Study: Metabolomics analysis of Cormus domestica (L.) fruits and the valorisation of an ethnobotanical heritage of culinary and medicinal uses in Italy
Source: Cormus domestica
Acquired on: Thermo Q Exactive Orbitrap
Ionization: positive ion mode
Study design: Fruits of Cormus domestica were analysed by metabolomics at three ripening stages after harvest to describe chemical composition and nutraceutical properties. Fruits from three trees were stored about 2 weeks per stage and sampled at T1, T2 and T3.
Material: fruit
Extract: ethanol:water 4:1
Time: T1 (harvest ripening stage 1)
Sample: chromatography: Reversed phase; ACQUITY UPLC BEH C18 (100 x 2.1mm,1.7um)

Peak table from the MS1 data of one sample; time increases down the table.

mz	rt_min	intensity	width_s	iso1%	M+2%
165.061	0.40	6.9e6	2	13	17
152.046	0.40	5.7e6	2	17	-
177.007	0.40	5.5e6	2	-	-
124.973	0.40	4.2e6	2	-	-
138.989	0.40	4.1e6	2	-	-
144.981	0.40	4.1e6	2	-	-
152.968	0.40	2.6e6	2	-	-
73.013	0.40	2.6e6	2	-	-
174.025	0.40	2.4e6	2	-	-
256.894	0.40	2.1e6	2	-	-
256.929	0.40	1.6e6	2	-	-
194.981	0.40	1.5e6	2	-	-
70.980	0.40	1.4e6	2	-	-
190.002	0.40	1.4e6	3	-	-
271.992	0.40	1.4e6	2	-	-
176.023	0.40	1.3e6	2	-	-
160.993	0.40	1.3e6	2	-	-
160.960	0.40	1.2e6	25	-	-
341.200	0.40	1.2e6	2	-	-
474.833	0.40	1.1e6	2	-	-
183.963	0.40	1.1e6	2	-	-
189.024	0.40	1.0e6	2	-	-
177.024	0.40	1.0e6	2	-	-
133.999	0.41	1.0e7	2	-	-
146.030	0.41	9.3e6	2	13	16
138.030	0.41	9.2e6	2	14	-
218.948	0.41	9.2e6	2	-	-
179.040	0.41	9.1e6	2	13	18
217.951	0.41	8.9e6	2	14	-
171.991	0.41	8.6e6	2	-	-
251.160	0.41	7.7e6	2	10	-
156.014	0.41	7.4e6	2	10	-
161.029	0.41	7.1e6	2	16	16
88.952	0.41	6.9e6	2	-	-
111.009	0.41	6.6e6	2	-	-
250.938	0.41	6.4e6	2	-	-
160.045	0.41	6.1e6	2	-	-
176.970	0.41	5.2e6	2	-	-
346.908	0.41	4.9e6	2	21	15
166.025	0.41	4.9e6	2	-	-
89.107	0.41	4.7e6	2	-	-
114.040	0.41	4.5e6	2	14	16
100.024	0.41	4.3e6	2	13	-
442.878	0.41	4.2e6	2	31	-
241.999	0.41	4.1e6	2	23	30
182.962	0.41	3.8e6	2	-	-
264.954	0.41	3.7e6	2	-	-
330.931	0.41	3.7e6	2	30	23
458.855	0.41	3.3e6	2	-	-
149.953	0.41	3.2e6	3	-	-
72.081	0.41	3.2e6	2	-	-
158.963	0.41	2.7e6	14	-	-
191.022	0.41	2.6e6	3	-	-
195.017	0.41	2.3e6	2	-	-
174.991	0.41	2.2e6	2	-	-
257.977	0.41	2.2e6	2	-	-
109.034	0.41	2.1e6	2	-	-
142.949	0.41	2.1e6	3	-	-
265.023	0.41	2.0e6	2	-	-
82.014	0.41	2.0e6	2	-	-
162.007	0.41	1.9e6	2	-	-
254.932	0.41	1.9e6	2	-	-
362.957	0.41	1.9e6	2	-	-
70.979	0.41	1.9e6	2	-	-
312.920	0.41	1.8e6	2	-	-
129.979	0.41	1.7e6	2	-	-
174.061	0.41	1.7e6	2	-	-
255.944	0.41	1.6e6	2	-	-
572.835	0.41	1.6e6	1	-	-
260.924	0.41	1.4e6	2	-	-
258.891	0.41	1.4e6	2	-	-
220.943	0.41	1.4e6	2	-	-
426.900	0.41	1.3e6	2	-	-
110.960	0.41	1.2e6	2	-	-
364.918	0.41	1.1e6	2	-	-
376.901	0.41	1.1e6	2	-	-
302.936	0.41	1.0e6	2	-	-
174.975	0.41	1.0e6	4	-	-
138.991	0.41	8.1e6	2	-	-
262.992	0.41	5.4e6	2	-	-
328.897	0.41	4.3e6	2	-	-
140.952	0.41	3.9e6	3	-	-
239.966	0.41	3.8e6	2	-	-
215.989	0.41	3.7e6	2	-	-
362.886	0.41	2.7e6	2	-	-
344.946	0.41	2.6e6	2	31	31
344.875	0.41	2.5e6	2	-	-
256.015	0.41	2.3e6	2	-	-
286.958	0.41	2.2e6	2	29	40
167.013	0.41	2.1e6	3	-	-
360.924	0.41	2.1e6	2	-	-
151.949	0.41	2.1e6	3	-	-
348.941	0.41	1.8e6	2	-	-
240.917	0.41	1.7e6	1	-	-
398.905	0.41	1.7e6	2	40	-
258.928	0.41	1.7e6	2	-	-
79.018	0.41	1.7e6	2	-	-
274.940	0.41	1.6e6	2	-	-
144.948	0.41	1.4e6	24	-	-
223.989	0.41	1.3e6	2	-	-
173.066	0.41	1.3e6	2	-	-
188.040	0.41	1.2e6	2	-	-
262.956	0.41	1.1e6	2	-	-
222.978	0.41	1.0e6	2	-	-
284.925	0.41	1.0e6	2	-	-
556.857	0.41	9.9e5	1	-	-
238.884	0.41	9.9e5	2	-	-
234.181	0.42	2.6e6	2	-	-
130.086	0.42	1.9e6	1	-	-
156.042	0.42	3.7e6	1	-	-
156.077	0.42	9.9e5	1	-	-
404.827	0.43	7.1e6	1	14	35
175.119	0.43	3.4e6	4	-	-
168.921	0.43	2.5e6	1	-	-
422.802	0.43	1.8e6	1	-	-
254.880	0.43	1.5e6	1	-	-
189.159	0.43	1.3e6	2	-	-
488.789	0.44	6.0e6	1	-	-
320.235	0.44	5.9e6	2	18	7
420.805	0.44	5.8e6	1	-	-
504.766	0.44	4.2e6	1	-	-
490.786	0.44	3.2e6	1	-	-
572.750	0.44	2.9e6	1	-	-
588.727	0.44	2.2e6	1	-	-
506.764	0.44	1.4e6	1	-	-
189.052	0.44	1.1e6	2	-	-
294.843	0.44	7.7e6	1	-	-
628.690	0.44	5.9e6	1	-	-
526.757	0.44	5.5e6	1	-	-
546.727	0.44	5.4e6	1	-	-
442.795	0.44	5.3e6	1	-	-
358.834	0.44	5.0e6	1	-	-
265.111	0.44	4.6e6	2	10	-
462.765	0.44	4.2e6	1	-	-
190.912	0.44	4.0e6	2	-	-
712.651	0.44	3.5e6	1	-	-
251.030	0.44	3.2e6	1	-	-
266.159	0.44	3.1e6	2	12	-
213.074	0.44	3.1e6	2	-	-
276.871	0.44	2.8e6	2	-	-
796.613	0.44	2.5e6	1	-	-
210.882	0.44	2.3e6	1	-	-
528.755	0.44	2.3e6	1	-	-
112.895	0.44	2.2e6	2	-	-
878.576	0.44	2.2e6	1	-	-
610.718	0.44	2.1e6	1	-	-
444.794	0.44	1.8e6	1	-	-
630.689	0.44	1.7e6	1	-	-
378.804	0.44	1.5e6	1	-	-
360.832	0.44	1.4e6	1	-	-
280.818	0.44	1.1e6	1	-	-
694.679	0.44	1.0e6	1	-	-
710.653	0.45	4.8e6	1	-	-
218.042	0.45	4.7e6	2	-	-
262.068	0.45	3.4e6	2	-	-
794.614	0.45	2.5e6	1	-	-
880.574	0.45	2.3e6	1	-	-
208.972	0.45	1.0e7	1	-	-
171.016	0.46	5.4e6	1	-	-
122.081	0.46	4.4e6	2	-	-
185.032	0.46	2.9e6	1	-	-
164.128	0.46	1.1e6	2	-	-
309.058	0.46	7.7e6	1	-	-
288.129	0.46	7.2e6	1	-	-
387.147	0.46	6.0e6	1	-	-
397.074	0.46	3.3e6	1	-	-
316.124	0.46	3.3e6	1	-	-
223.028	0.46	2.8e6	2	-	-
203.032	0.46	2.7e6	2	-	-
281.045	0.46	2.7e6	1	-	-
235.021	0.46	2.6e6	1	-	-
217.011	0.46	1.9e6	2	-	-
251.035	0.46	1.8e6	1	-	-
189.016	0.46	1.7e6	1	-	-
222.646	0.46	1.0e6	1	-	-
90.055	0.47	9.5e6	2	-	-
272.133	0.47	6.0e6	2	-	-
270.118	0.47	5.8e6	2	-	-
545.148	0.47	4.5e6	1	-	-
448.165	0.47	4.4e6	3	-	-
73.028	0.47	4.4e6	1	-	-
455.116	0.47	4.1e6	1	-	-
286.113	0.47	2.4e6	2	-	-
116.034	0.47	2.2e6	2	-	-
88.039	0.47	2.0e6	2	-	-
277.032	0.47	1.9e6	1	-	-
450.181	0.47	1.4e6	1	-	-
120.065	0.47	9.1e6	2	-	-
309.129	0.47	8.3e6	2	-	-
149.026	0.47	7.5e6	2	-	-
248.112	0.47	7.2e6	3	-	-
295.113	0.47	7.0e6	2	-	-
268.103	0.47	6.8e6	4	-	-
265.091	0.47	6.3e6	2	-	-
365.165	0.47	4.6e6	3	-	-
250.092	0.47	3.5e6	3	-	-
100.075	0.47	3.2e6	3	-	-
102.055	0.47	3.1e6	3	-	-
687.174	0.47	2.9e6	1	-	-
84.044	0.47	2.4e6	4	-	-
